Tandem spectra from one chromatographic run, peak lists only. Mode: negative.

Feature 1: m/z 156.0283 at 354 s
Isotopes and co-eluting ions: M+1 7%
74.027,1.000
59.016,0.207

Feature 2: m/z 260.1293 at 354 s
224.109,0.054
198.137,0.136
180.125,0.081
172.149,0.054
172.116,0.054
152.096,0.054
148.977,0.054
142.102,0.054
141.034,0.054
140.032,0.054
131.088,0.613
130.088,0.645
129.038,0.316
128.033,0.360
119.054,0.973
118.049,0.869
112.048,0.054
82.037,0.054
82.028,0.054
75.030,0.402
74.028,1.000

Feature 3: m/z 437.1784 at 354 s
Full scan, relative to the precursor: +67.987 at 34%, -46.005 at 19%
363.174,0.188
297.082,0.094
292.099,0.094
281.112,1.000
281.089,0.094
263.098,0.094
263.089,0.188
251.121,0.094
241.125,0.094
233.104,0.094
193.077,0.377
176.048,0.188
118.054,0.377
115.056,0.188

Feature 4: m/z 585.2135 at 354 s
563.775,0.089
550.334,0.179
541.342,0.089
541.284,0.179
497.085,0.089
470.282,0.089
469.311,0.089
453.041,0.089
444.128,0.089
444.101,0.089
422.156,0.179
400.083,0.089
363.110,0.089
363.083,0.089
303.114,0.089
303.092,0.089
303.050,0.089
282.114,0.179
281.115,1.000
259.086,0.447
215.061,0.089
200.049,0.089
171.037,0.089
162.073,0.089
118.052,0.179

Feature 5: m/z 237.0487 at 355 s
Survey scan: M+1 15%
118.052,0.518
74.027,1.000

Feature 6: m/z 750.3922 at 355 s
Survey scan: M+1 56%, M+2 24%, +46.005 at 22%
720.326,0.333
689.122,0.333
668.155,0.333
645.112,0.333
645.066,0.333
607.133,0.333
491.212,0.333
447.218,0.333
447.197,0.667
327.170,0.333
270.151,0.667
270.134,1.000
253.091,0.333
141.065,0.333
118.048,0.333
116.073,0.667

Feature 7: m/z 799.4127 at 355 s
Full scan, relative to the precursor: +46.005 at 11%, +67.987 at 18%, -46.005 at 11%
750.419,0.500
750.381,1.000
750.350,0.500
738.095,0.250
556.300,0.250
524.250,0.500
370.183,0.250

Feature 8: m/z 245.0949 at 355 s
201.073,0.035
171.001,0.035
152.994,0.094
145.099,0.035
144.046,0.603
100.020,1.000
78.959,0.558
72.028,0.052
72.010,0.069
43.000,0.069

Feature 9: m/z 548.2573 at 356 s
548.249,1.000
531.239,0.060
504.225,0.245
486.214,0.060
458.232,0.060
447.206,0.060
429.226,0.030
429.200,0.030
428.214,0.371
414.179,0.030
385.204,0.030
385.185,0.060
384.187,0.530
367.166,0.060
366.176,0.030
341.099,0.060
328.147,0.091
327.165,0.060
311.111,0.030
309.164,0.060
309.149,0.030
303.082,0.030
301.140,0.060
284.119,0.091
281.112,0.030
267.097,0.151
231.130,0.030
187.110,0.060
179.049,0.060
165.036,0.060
161.042,0.030
118.055,0.568
113.036,0.030
113.023,0.030
89.021,0.030
74.021,0.060

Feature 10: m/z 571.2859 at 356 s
569.458,0.200
554.234,0.400
553.291,0.200
553.271,0.400
548.295,0.600
548.259,1.000
504.212,0.200
489.209,0.200
483.220,0.200
466.201,0.400
466.068,0.400
458.034,0.200
428.208,0.600
411.165,0.200
386.200,0.200
384.184,0.600
337.147,0.200
281.114,0.200
272.133,0.400
267.099,0.400
240.137,0.200
213.089,0.200
154.063,0.200
145.057,0.200

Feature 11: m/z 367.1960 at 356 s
265.089,0.250
226.159,0.250
215.118,0.500
210.115,0.250
173.098,0.250
173.087,0.250
131.080,0.250
118.052,0.500
114.051,1.000
113.077,0.250
113.068,0.250
74.025,0.250

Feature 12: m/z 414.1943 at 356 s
396.183,0.333
396.146,0.333
384.168,0.333
352.199,0.333
340.191,0.333
328.241,0.333
299.100,0.333
295.130,0.333
283.189,0.333
272.143,0.333
269.158,0.333
264.106,0.333
259.086,0.333
256.127,1.000
210.084,0.333
202.083,0.667
172.070,0.667
170.098,0.667
155.080,0.333
118.047,0.333
114.054,0.333
113.027,0.667
88.039,1.000
74.022,0.333
73.001,0.333
72.992,1.000

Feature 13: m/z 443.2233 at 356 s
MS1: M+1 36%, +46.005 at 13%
319.028,0.119
303.087,0.119
303.077,0.357
230.119,0.119
229.131,1.000
211.116,0.238
203.103,0.119
172.064,0.119
161.047,0.238
159.079,0.119
118.054,0.119
88.037,0.119

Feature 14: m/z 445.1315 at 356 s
443.227,0.098
415.292,0.033
415.232,0.033
319.040,0.033
304.095,0.033
304.049,0.033
281.121,0.065
281.100,0.033
275.020,0.065
260.003,0.033
245.991,0.033
211.118,0.033
200.050,0.033
128.030,0.033
118.051,0.065
108.001,0.033
61.990,1.000

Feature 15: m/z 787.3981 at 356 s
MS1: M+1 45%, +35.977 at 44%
769.387,0.067
758.408,0.067
758.354,0.067
757.398,0.570
757.364,0.458
757.329,0.134
739.374,0.067
739.329,0.067
728.332,0.067
727.380,1.000
725.373,0.067
640.320,0.067
498.272,0.134
497.263,0.336
479.262,0.067
465.228,0.067
423.094,0.067
400.122,0.067
259.095,0.067
61.988,0.067

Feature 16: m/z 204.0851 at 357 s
75.025,0.333
74.023,0.333
62.986,0.333
61.990,1.000

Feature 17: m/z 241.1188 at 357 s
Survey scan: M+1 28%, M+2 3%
118.046,0.333
96.966,0.333
84.045,0.333
78.958,1.000
74.025,1.000
73.029,0.333
59.015,0.667

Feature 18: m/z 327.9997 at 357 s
254.056,0.333
242.182,0.333
201.965,0.333
187.077,0.667
173.092,0.333
155.040,0.333
143.046,0.333
118.054,1.000
74.032,0.667
74.023,0.333

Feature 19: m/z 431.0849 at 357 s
341.088,0.500
316.153,0.500
303.050,0.500
297.009,0.500
200.060,0.500
200.046,0.500
174.107,0.500
171.032,0.500
128.033,1.000
118.049,1.000
74.022,1.000

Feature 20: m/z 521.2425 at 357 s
521.249,0.318
478.222,0.318
477.215,1.000
477.194,0.318
300.153,0.159
256.127,0.477
200.046,0.159
180.064,0.159
139.056,0.159
128.036,0.159
118.052,0.318

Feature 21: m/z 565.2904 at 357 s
565.290,1.000
535.291,0.200
522.000,0.200
521.259,0.400
478.010,0.200
477.233,0.400
256.131,0.400

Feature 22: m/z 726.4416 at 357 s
708.324,0.500
696.366,0.500
682.869,1.000
667.124,0.500
585.204,0.500
585.156,1.000
566.273,0.500
565.307,0.500
565.287,0.500
497.282,0.500
497.257,0.500
363.066,0.500
259.086,0.500

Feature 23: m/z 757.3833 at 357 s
727.403,0.600
727.388,0.600
727.369,1.000
726.464,0.200
726.422,0.400
726.399,0.400
726.327,0.400
725.328,0.200
497.279,0.600
480.243,0.200
229.090,0.200

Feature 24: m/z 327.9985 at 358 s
187.072,1.000
184.042,0.500
143.038,0.500
137.031,0.500
118.051,1.000
72.011,0.500

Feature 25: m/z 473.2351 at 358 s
443.240,0.333
443.216,1.000
215.108,0.333
195.054,0.333
195.046,0.333
177.040,0.333
89.023,0.333

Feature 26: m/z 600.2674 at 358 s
556.274,0.253
540.274,0.338
540.235,0.085
486.249,0.085
337.086,0.085
298.156,0.085
258.187,0.085
217.118,1.000
179.057,0.085

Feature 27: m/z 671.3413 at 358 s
671.334,1.000
627.303,0.670
611.198,0.124
600.246,0.124
583.275,0.124
548.055,0.124
540.271,0.124
507.049,0.124
468.048,0.124
467.061,0.124
385.044,0.124
369.170,0.124
217.122,0.494
200.051,0.124
118.051,0.247

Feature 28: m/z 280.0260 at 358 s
195.062,0.200
195.052,0.800
177.036,0.200
129.016,0.400
119.037,0.200
87.004,0.200
75.006,1.000
59.016,0.400

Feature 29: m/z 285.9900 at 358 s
180.025,0.333
178.011,0.333
167.042,0.333
166.010,0.333
145.060,1.000
140.036,0.333
140.017,0.333
124.000,0.333
118.051,1.000
88.040,1.000
78.959,0.333
75.010,0.333
74.028,1.000

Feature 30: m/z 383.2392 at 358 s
242.079,0.500
227.132,0.500
195.044,0.500
187.035,0.500
183.139,0.500
168.041,0.500
145.063,1.000
118.049,0.500

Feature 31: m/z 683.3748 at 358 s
683.383,1.000
639.358,1.000
639.173,0.333
363.077,0.333

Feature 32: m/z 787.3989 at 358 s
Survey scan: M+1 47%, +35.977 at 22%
787.409,0.284
769.380,0.058
758.370,0.088
757.388,0.528
739.383,0.146
739.352,0.058
739.329,0.058
728.370,0.088
727.370,1.000
721.368,0.058
640.346,0.058
498.279,0.058
497.257,0.445
289.124,0.058
259.093,0.088

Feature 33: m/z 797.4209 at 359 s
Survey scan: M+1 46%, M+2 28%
794.910,0.200
794.863,0.200
788.403,0.200
787.385,0.400
787.334,0.200
779.398,0.400
775.366,0.200
767.393,0.200
767.370,0.200
760.876,0.200
757.411,0.200
757.372,0.800
739.383,0.200
739.333,0.200
736.032,0.200
728.359,0.200
727.400,0.400
727.381,1.000
727.332,0.200
709.349,0.200
683.383,0.400
540.284,0.200
540.271,0.400
497.288,0.400
497.263,0.400
326.104,0.200
298.149,0.200
289.112,0.200
259.093,0.200

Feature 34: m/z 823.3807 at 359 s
823.384,0.477
797.448,0.473
797.408,1.000
797.337,0.159
787.385,0.795
758.366,0.159
757.368,0.636
739.371,0.477
728.367,0.318
727.377,0.636
727.351,0.318
602.289,0.159
540.261,0.159
497.266,0.318
289.115,0.159
200.053,0.159

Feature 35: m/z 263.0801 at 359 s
147.069,1.000
87.010,0.500
59.016,1.000

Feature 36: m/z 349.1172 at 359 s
188.939,1.000
188.929,1.000
147.062,1.000
144.075,1.000

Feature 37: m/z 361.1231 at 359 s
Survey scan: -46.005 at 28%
190.068,0.250
118.052,1.000
118.035,0.250
101.026,0.250
59.011,0.250

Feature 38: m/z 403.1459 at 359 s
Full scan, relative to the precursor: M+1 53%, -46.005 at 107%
359.182,1.000
315.140,0.667
265.105,0.333
265.078,0.333
253.094,1.000
241.125,0.333
181.057,0.333
167.048,0.333
164.041,0.333
159.099,0.667
158.096,0.333
156.027,0.333
153.024,0.333
118.045,0.667
109.037,0.333
101.067,0.333
88.039,0.333
74.022,0.333
61.989,0.333

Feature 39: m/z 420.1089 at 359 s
263.066,0.250
221.059,0.250
180.049,0.250
179.051,1.000
161.040,0.250
143.035,0.500
128.040,0.250
119.037,1.000
118.057,0.250
116.966,0.250
114.028,0.250
113.026,0.750
89.023,1.000
59.015,0.500

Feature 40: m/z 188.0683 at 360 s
113.030,1.000
99.919,1.000
85.039,1.000
74.022,1.000
58.027,1.000

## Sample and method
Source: Homo sapiens
MS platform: ABI Sciex 6600 TripleTOF
Preparation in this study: Cells washed with PBS, extracted with cold methanol/acetonitrile (1:1), dried, redissolved in acetonitrile/water; HILIC (BEH Amide) with ammonium acetate/hydroxide and acetonitrile gradient; AB Sciex 6600 TripleTOF, positive and negative modes.
Genotype: wild type
Strain: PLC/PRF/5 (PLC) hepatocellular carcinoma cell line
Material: Cultured cells
This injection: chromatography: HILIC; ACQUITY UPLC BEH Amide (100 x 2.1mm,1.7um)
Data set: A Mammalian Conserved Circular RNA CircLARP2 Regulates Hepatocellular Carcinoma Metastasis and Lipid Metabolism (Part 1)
